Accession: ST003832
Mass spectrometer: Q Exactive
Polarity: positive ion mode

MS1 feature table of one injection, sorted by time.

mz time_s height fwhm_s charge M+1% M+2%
176.140 1013 5.1e4 79 - - -
270.148 1013 4.1e4 39 - - -
104.071 1014 1.7e5 85 - - -
367.094 1014 5.8e4 62 - - -
128.954 1017 3.0e5 19 - - -
346.982 1022 3.9e4 149 - - -
122.006 1023 4.6e4 228 - - -
89.107 1025 2.4e5 64 - - -
274.994 1030 6.6e4 177 - - -
375.937 1030 6.3e4 185 - - -
128.954 1033 3.5e5 16 - - -
179.035 1042 4.8e4 85 - - -
128.954 1044 4.2e5 11 - - -
221.017 1048 4.2e4 217 - - -
158.165 1053 4.0e5 94 - - -
351.937 1053 9.1e4 176 - - -
72.081 1055 1.9e5 168 1 6 -
197.017 1055 7.9e4 138 - - -
452.881 1055 4.2e4 144 - - -
273.960 1064 5.4e4 129 - - -
297.960 1065 7.1e4 149 - - -
89.107 1068 2.4e5 45 - - -
374.903 1068 1.1e5 78 - - -
160.083 1072 5.0e4 31 - - -
75.055 1075 7.7e4 421 - - -
143.040 1076 1.1e5 138 - - -
296.926 1079 7.3e4 51 - - -
120.972 1079 4.3e4 183 - - -
184.889 1081 5.7e4 25 - - -
186.944 1082 1.8e5 37 1 12 14
202.922 1082 8.9e4 30 - - -
164.930 1082 6.4e4 34 - - -
362.897 1082 5.1e4 9 - - -
268.893 1082 4.6e4 11 - - -
218.949 1082 4.3e4 23 - - -
89.107 1084 2.1e5 23 1 6 -
226.936 1084 1.4e5 12 1 14 14
292.908 1084 1.2e5 9 - - -
358.880 1084 8.2e4 9 - - -
464.844 1084 6.6e4 9 - - -
224.881 1084 5.3e4 12 - - -
290.884 1084 4.8e4 12 - - -
290.853 1084 4.1e4 9 - - -
570.810 1086 4.9e4 8 - - -
203.223 1089 4.3e4 18 - - -
146.980 1090 4.4e5 180 - - -
130.958 1093 3.8e5 6 - - -
103.955 1093 6.3e4 106 - - -
206.943 1093 4.8e4 8 - - -
140.972 1096 1.4e5 15 - - -
101.071 1096 7.7e4 12 - - -
316.920 1099 2.1e5 31 - - -
981.738 1101 2.3e5 6 - - -
125.071 1101 1.2e5 44 - - -
435.854 1101 1.1e5 9 - - -
168.888 1101 1.1e5 12 - - -
73.196 1101 1.0e5 15 - - -
70.315 1101 5.1e4 9 - - -
168.953 1102 2.6e5 26 - - -
128.966 1102 2.4e5 17 - - -
168.952 1102 1.3e5 9 - - -
332.868 1102 8.6e4 10 - - -
274.897 1103 3.8e5 29 - - -
762.764 1103 3.2e5 22 - - -
615.813 1103 2.8e5 28 - - -
812.303 1103 2.0e5 26 - - -
88.076 1103 2.0e5 228 - - -
413.265 1103 1.8e5 32 - - -
83.060 1103 1.5e5 117 - - -
79.646 1103 1.2e5 23 - - -
398.840 1103 1.0e5 16 - - -
656.832 1105 2.2e5 26 - - -
854.294 1105 2.2e5 22 - - -
274.789 1105 1.9e5 12 - - -
532.832 1105 1.8e5 23 - - -
949.267 1105 1.7e5 25 - - -
317.916 1105 1.5e5 35 - - -
528.855 1105 1.4e5 20 - - -
82.089 1105 1.2e5 15 - - -
147.169 1105 1.2e5 50 - - -
84.970 1105 7.8e4 20 - - -
870.702 1106 4.5e5 20 - - -
581.837 1106 4.3e5 23 - - -
169.980 1106 4.2e5 29 - - -
855.764 1106 2.9e5 25 - - -
488.869 1106 2.5e5 28 - - -
340.865 1106 2.2e5 26 - - -
686.329 1106 2.0e5 20 - - -
837.726 1106 1.8e5 10 - - -
274.890 1106 1.8e5 28 - - -
918.267 1106 1.5e5 25 - - -
84.962 1106 1.5e5 6 - - -
761.293 1106 1.2e5 9 2 135 -
91.420 1106 1.0e5 6 - - -
88.978 1106 9.8e4 13 - - -
74.060 1106 9.6e4 31 - - -
86.974 1106 9.3e4 13 - - -
80.085 1106 7.7e4 10 - - -
571.850 1108 4.2e5 28 1 59 -
550.838 1108 3.6e5 22 - - -
